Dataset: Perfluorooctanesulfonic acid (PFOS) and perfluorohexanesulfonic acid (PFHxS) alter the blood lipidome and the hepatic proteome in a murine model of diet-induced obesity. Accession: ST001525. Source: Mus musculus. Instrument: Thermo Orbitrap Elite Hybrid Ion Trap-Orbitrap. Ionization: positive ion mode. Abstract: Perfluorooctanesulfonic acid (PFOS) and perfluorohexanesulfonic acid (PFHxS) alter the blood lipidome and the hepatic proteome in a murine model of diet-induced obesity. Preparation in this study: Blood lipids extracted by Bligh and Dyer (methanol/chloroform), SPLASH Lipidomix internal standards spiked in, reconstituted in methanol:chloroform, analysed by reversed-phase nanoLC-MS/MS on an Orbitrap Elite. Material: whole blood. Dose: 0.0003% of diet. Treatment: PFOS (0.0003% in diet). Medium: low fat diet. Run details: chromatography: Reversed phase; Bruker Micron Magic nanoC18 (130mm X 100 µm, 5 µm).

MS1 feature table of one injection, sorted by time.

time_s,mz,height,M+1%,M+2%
1561,668.863,7.9e2,-,-
1561,664.314,7.4e2,-,-
1561,433.889,7.1e2,-,-
1562,536.311,1.2e3,-,-
1566,473.915,3.4e3,51,-
1566,415.273,1.0e3,-,-
1569,699.377,4.1e3,32,-
1569,695.361,3.0e3,65,-
1569,703.874,2.3e3,72,-
1569,413.077,1.7e3,-,-
1569,714.865,1.6e3,73,-
1570,677.395,2.9e4,65,-
1570,451.933,5.5e3,57,-
1570,457.608,3.2e3,72,-
1570,464.935,1.9e3,-,-
1570,472.263,1.4e3,78,-
1570,533.341,1.1e3,-,-
1570,471.909,1.0e3,-,-
1570,465.604,7.9e2,-,-
1571,685.909,1.9e4,69,-
1571,696.900,9.3e3,67,-
1571,688.386,7.6e3,71,-
1571,524.827,2.5e3,62,-
1571,516.314,2.0e3,73,-
1571,712.387,1.8e3,63,-
1571,527.305,1.4e3,-,-
1571,470.611,1.4e3,74,-
1571,466.587,1.3e3,74,-
1571,612.328,9.8e2,-,-
1571,725.855,9.0e2,-,-
1574,694.422,7.7e3,79,-
1574,699.879,4.1e3,-,-
1574,459.260,2.6e3,73,-
1574,463.284,1.7e3,52,-
1574,535.818,1.4e3,-,-
1574,696.870,9.5e2,-,-
1574,706.352,9.1e2,-,-
1574,866.801,7.5e2,-,-
1575,465.270,1.5e3,-,-
1575,493.219,8.2e2,-,-
